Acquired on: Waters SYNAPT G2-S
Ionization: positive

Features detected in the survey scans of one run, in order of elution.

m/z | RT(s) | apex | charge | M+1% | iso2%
112.050 | 375 | 3.9e2 | - | - | -
319.126 | 376 | 1.1e3 | - | - | -
265.154 | 376 | 8.4e2 | - | - | -
271.060 | 376 | 6.0e2 | - | - | -
145.049 | 376 | 3.9e2 | - | - | -
325.088 | 377 | 1.6e3 | 1 | 32 | -
143.033 | 377 | 6.9e2 | - | - | -
204.069 | 377 | 6.0e2 | - | - | -
125.022 | 377 | 3.8e2 | - | - | -
592.294 | 378 | 1.0e3 | 1 | 33 | -
335.099 | 378 | 9.6e2 | - | - | -
154.134 | 378 | 8.2e2 | - | - | -
323.217 | 379 | 4.5e2 | - | - | -
162.405 | 379 | 4.4e2 | - | - | -
212.034 | 380 | 4.6e2 | - | - | -
196.057 | 381 | 1.1e3 | - | - | -
136.048 | 381 | 9.1e2 | - | - | -
346.054 | 381 | 8.8e2 | - | - | -
154.059 | 381 | 5.0e2 | - | - | -
263.146 | 382 | 1.6e3 | - | - | -
114.066 | 382 | 1.2e3 | - | - | -
115.050 | 382 | 4.6e2 | - | - | -
203.139 | 383 | 6.3e2 | - | - | -
264.159 | 384 | 9.8e2 | - | - | -
198.124 | 384 | 9.0e2 | - | - | -
168.066 | 384 | 8.1e2 | - | - | -
217.154 | 384 | 7.2e2 | - | - | -
152.070 | 384 | 3.8e2 | - | - | -
244.129 | 385 | 1.0e3 | - | - | -
310.176 | 385 | 5.4e2 | - | - | -
169.035 | 385 | 4.2e2 | - | - | -
612.186 | 385 | 4.0e2 | - | - | -
266.151 | 386 | 1.2e3 | - | - | -
281.098 | 386 | 7.3e2 | - | - | -
395.096 | 386 | 7.1e2 | 1 | 29 | 59
171.096 | 386 | 5.2e2 | - | - | -
192.123 | 386 | 5.2e2 | - | - | -
238.144 | 387 | 6.2e2 | - | - | -
143.081 | 387 | 4.6e2 | - | - | -
242.152 | 389 | 7.2e2 | - | - | -
298.091 | 389 | 5.3e2 | - | - | -
281.113 | 389 | 4.5e2 | - | - | -
319.137 | 389 | 4.2e2 | - | - | -
612.181 | 389 | 4.1e2 | - | - | -
190.144 | 390 | 1.7e3 | 1 | 13 | -
156.066 | 390 | 4.6e2 | - | - | -
181.098 | 390 | 3.9e2 | - | - | -
180.102 | 391 | 1.2e3 | - | - | -
271.060 | 391 | 1.0e3 | - | - | -
243.145 | 391 | 6.8e2 | - | - | -
283.139 | 391 | 5.2e2 | - | - | -
611.182 | 391 | 4.6e2 | - | - | -
126.055 | 392 | 1.9e3 | 1 | 13 | -
279.134 | 392 | 1.9e3 | 1 | 17 | -
447.092 | 392 | 1.4e3 | - | - | -
211.144 | 392 | 1.1e3 | - | - | -
383.079 | 392 | 9.3e2 | - | - | -
128.071 | 392 | 4.4e2 | - | - | -
221.128 | 392 | 4.2e2 | - | - | -
297.797 | 392 | 3.9e2 | - | - | -
118.061 | 393 | 1.9e3 | - | - | -
335.100 | 393 | 7.5e2 | - | - | -
159.076 | 393 | 5.7e2 | - | - | -
144.112 | 393 | 5.6e2 | - | - | -
297.642 | 393 | 3.7e2 | - | - | -
297.705 | 393 | 3.7e2 | - | - | -
167.070 | 394 | 4.2e2 | - | - | -
297.733 | 394 | 3.9e2 | - | - | -
705.128 | 395 | 3.8e2 | - | - | -
432.086 | 396 | 7.5e2 | - | - | -
284.330 | 396 | 7.2e2 | - | - | -
175.108 | 396 | 6.5e2 | - | - | -
410.104 | 396 | 5.6e2 | - | - | -
344.207 | 397 | 1.0e3 | - | - | -
335.072 | 397 | 6.7e2 | - | - | -
592.296 | 398 | 1.4e3 | 1 | 33 | -
111.055 | 398 | 9.1e2 | - | - | -
196.097 | 398 | 6.6e2 | - | - | -
242.158 | 398 | 6.4e2 | - | - | -
245.113 | 398 | 5.5e2 | - | - | -
346.222 | 400 | 1.2e3 | - | - | -
141.065 | 400 | 8.2e2 | - | - | -
315.164 | 400 | 6.4e2 | - | - | -
310.176 | 400 | 6.0e2 | - | - | -
332.133 | 400 | 5.4e2 | - | - | -
109.028 | 400 | 5.3e2 | - | - | -
273.108 | 401 | 1.1e3 | - | - | -
316.212 | 401 | 7.1e2 | - | - | -
201.122 | 401 | 6.5e2 | - | - | -
180.087 | 401 | 5.8e2 | - | - | -
441.089 | 401 | 5.0e2 | - | - | -
325.112 | 402 | 1.4e3 | 1 | 19 | -
367.149 | 402 | 1.1e3 | - | - | -
273.180 | 402 | 1.1e3 | 1 | 19 | -
360.149 | 402 | 9.6e2 | - | - | -
289.091 | 402 | 9.6e2 | - | - | -
835.235 | 402 | 5.3e2 | 1 | 50 | 26
259.079 | 402 | 5.1e2 | - | - | -
707.216 | 402 | 5.0e2 | - | - | -
130.098 | 403 | 1.8e3 | - | - | -
295.165 | 403 | 1.4e3 | - | - | -
270.064 | 403 | 1.2e3 | - | - | -
286.175 | 403 | 9.4e2 | - | - | -
142.086 | 403 | 8.4e2 | - | - | -
216.123 | 403 | 6.9e2 | - | - | -
761.219 | 403 | 5.9e2 | 1 | 34 | -
281.115 | 403 | 5.9e2 | - | - | -
252.053 | 403 | 5.5e2 | - | - | -
425.112 | 403 | 4.7e2 | - | - | -
380.154 | 403 | 3.9e2 | - | - | -
208.096 | 403 | 3.8e2 | - | - | -
344.206 | 405 | 1.5e3 | 1 | 15 | -
212.091 | 405 | 1.3e3 | - | - | -
526.175 | 405 | 1.1e3 | 1 | 23 | -
298.091 | 405 | 8.1e2 | - | - | -
347.096 | 405 | 8.0e2 | - | - | -
122.060 | 405 | 4.9e2 | - | - | -
243.064 | 405 | 4.8e2 | - | - | -
152.036 | 405 | 4.6e2 | - | - | -
612.185 | 405 | 4.0e2 | - | - | -
289.175 | 406 | 1.5e3 | 1 | 18 | -
247.165 | 406 | 1.2e3 | 1 | 15 | -
323.159 | 406 | 7.8e2 | - | - | -
235.107 | 406 | 4.3e2 | - | - | -
258.097 | 407 | 8.7e2 | - | - | -
338.086 | 407 | 7.5e2 | 1 | 33 | -
182.081 | 407 | 6.6e2 | - | - | -
162.055 | 407 | 6.3e2 | - | - | -
173.020 | 407 | 4.6e2 | - | - | -
762.216 | 407 | 4.3e2 | - | - | -
251.139 | 408 | 1.4e3 | - | - | -
281.112 | 408 | 9.1e2 | - | - | -
112.075 | 408 | 5.3e2 | - | - | -
244.129 | 409 | 1.4e3 | - | - | -
311.159 | 409 | 9.6e2 | 1 | 23 | -
305.160 | 409 | 9.5e2 | - | - | -
176.091 | 409 | 6.0e2 | - | - | -
261.044 | 409 | 5.8e2 | - | - | -
379.072 | 409 | 4.4e2 | - | - | -
423.104 | 409 | 4.1e2 | - | - | -
242.113 | 409 | 3.9e2 | - | - | -
154.050 | 410 | 1.5e3 | - | - | -
491.097 | 410 | 1.4e3 | - | - | -
254.102 | 410 | 1.1e3 | - | - | -
213.123 | 410 | 8.3e2 | - | - | -
338.171 | 410 | 5.4e2 | - | - | -
219.134 | 410 | 5.2e2 | - | - | -
182.092 | 410 | 5.1e2 | - | - | -
147.076 | 410 | 4.3e2 | - | - | -
191.048 | 410 | 4.1e2 | - | - | -
350.169 | 410 | 4.1e2 | - | - | -
100.076 | 410 | 3.9e2 | - | - | -
219.046 | 410 | 3.9e2 | - | - | -
293.150 | 410 | 3.9e2 | - | - | -
535.086 | 411 | 1.6e3 | 1 | 27 | -
275.068 | 411 | 1.5e3 | 1 | 17 | -
448.059 | 411 | 1.4e3 | - | - | -
432.086 | 411 | 1.4e3 | - | - | -
335.072 | 411 | 1.2e3 | 1 | 21 | -
410.104 | 411 | 1.1e3 | - | - | -
307.077 | 411 | 7.1e2 | - | - | -
289.138 | 411 | 5.8e2 | - | - | -
113.071 | 411 | 5.5e2 | - | - | -
332.206 | 411 | 5.2e2 | - | - | -
138.055 | 411 | 4.6e2 | - | - | -
236.149 | 411 | 3.8e2 | - | - | -
283.129 | 412 | 1.2e3 | 1 | 19 | -
475.124 | 412 | 1.1e3 | 1 | 29 | -
341.170 | 412 | 1.1e3 | - | - | -
116.070 | 412 | 9.2e2 | - | - | -
189.032 | 412 | 8.2e2 | - | - | -
351.104 | 412 | 5.2e2 | - | - | -
289.230 | 412 | 4.7e2 | - | - | -
454.145 | 412 | 4.3e2 | - | - | -
497.131 | 413 | 1.5e3 | 1 | 26 | -
224.127 | 413 | 1.3e3 | - | - | -
520.114 | 413 | 3.9e2 | - | - | -
166.086 | 414 | 1.8e3 | 1 | 11 | -
247.128 | 414 | 1.2e3 | - | - | -
230.113 | 414 | 7.1e2 | - | - | -
158.092 | 414 | 6.6e2 | - | - | -
115.086 | 414 | 6.1e2 | - | - | -
395.094 | 414 | 5.4e2 | - | - | -
120.080 | 414 | 4.9e2 | - | - | -
351.099 | 414 | 4.3e2 | - | - | -
835.242 | 414 | 4.2e2 | - | - | -
199.119 | 414 | 4.2e2 | - | - | -
342.188 | 414 | 3.7e2 | - | - | -
157.097 | 415 | 1.2e3 | - | - | -
282.153 | 415 | 9.3e2 | - | - | -
175.119 | 415 | 7.6e2 | - | - | -
610.317 | 415 | 7.4e2 | - | - | -
276.155 | 415 | 5.7e2 | 1 | 21 | -
526.178 | 415 | 5.0e2 | - | - | -
149.026 | 416 | 1.6e3 | - | - | -
166.053 | 416 | 1.2e3 | - | - | -
291.145 | 416 | 7.7e2 | - | - | -
208.170 | 416 | 4.3e2 | - | - | -
188.035 | 416 | 4.2e2 | - | - | -
253.151 | 416 | 3.8e2 | - | - | -
